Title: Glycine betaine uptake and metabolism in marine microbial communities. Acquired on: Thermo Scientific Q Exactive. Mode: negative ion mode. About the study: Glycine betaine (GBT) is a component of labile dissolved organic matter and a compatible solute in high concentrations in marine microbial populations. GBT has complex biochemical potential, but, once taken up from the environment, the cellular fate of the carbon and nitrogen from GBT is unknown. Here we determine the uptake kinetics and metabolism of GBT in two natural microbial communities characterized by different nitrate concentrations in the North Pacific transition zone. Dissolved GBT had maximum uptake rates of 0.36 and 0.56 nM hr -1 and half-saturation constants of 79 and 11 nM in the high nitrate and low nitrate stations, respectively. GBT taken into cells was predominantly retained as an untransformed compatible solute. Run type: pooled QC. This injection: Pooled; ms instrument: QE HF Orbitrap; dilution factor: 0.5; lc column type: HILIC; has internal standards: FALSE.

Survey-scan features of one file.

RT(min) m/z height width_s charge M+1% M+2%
10.69 194.9054 3.8e5 24 - - -
10.70 116.9275 7.8e5 111 - - -
10.70 174.0767 1.5e5 11 - - -
10.70 189.0769 1.3e5 14 - - -
10.72 134.9597 2.0e5 27 - - -
10.72 171.1384 1.6e5 45 - - -
10.73 154.9466 7.4e5 10 - - -
10.73 232.9246 1.5e5 10 - - -
10.73 129.0911 1.1e5 4 - - -
10.75 95.9790 5.8e5 18 - - -
10.76 227.9763 2.0e5 8 - - -
10.76 205.1594 1.9e5 125 - - -
10.76 173.9568 1.7e5 11 - - -
10.78 96.9763 3.5e5 21 - - -
10.78 112.9846 1.2e5 31 - - -
10.78 164.0346 1.1e5 52 - - -
10.79 105.9348 1.5e5 12 - - -
10.81 87.0188 1.4e5 17 - - -
10.83 227.9784 2.1e5 27 - - -
10.83 101.0233 1.5e5 6 - - -
10.83 147.0290 9.7e4 7 - - -
10.83 101.0345 8.4e4 7 - - -
10.84 228.9320 1.3e5 7 - - -
10.86 117.9276 1.2e5 7 - - -
10.87 122.0318 1.4e5 12 - - -
10.87 133.9841 1.2e5 5 - - -
10.91 92.0494 1.7e5 28 - - -
10.92 102.0550 2.1e5 22 - - -
10.95 91.0290 7.3e5 5 - - -
10.95 145.0510 6.3e5 8 - - -
10.95 92.0243 5.8e5 5 - - -
10.95 134.0351 4.9e5 4 - - -
10.95 120.0557 4.6e5 4 - - -
10.95 121.0510 4.1e5 7 - - -
10.95 136.0506 4.0e5 6 - - -
10.95 186.0781 2.8e5 11 - - -
10.95 81.0446 2.7e5 10 - - -
10.95 122.0348 2.6e5 7 - - -
10.95 175.0615 2.3e5 4 - - -
10.95 148.0508 2.3e5 13 - - -
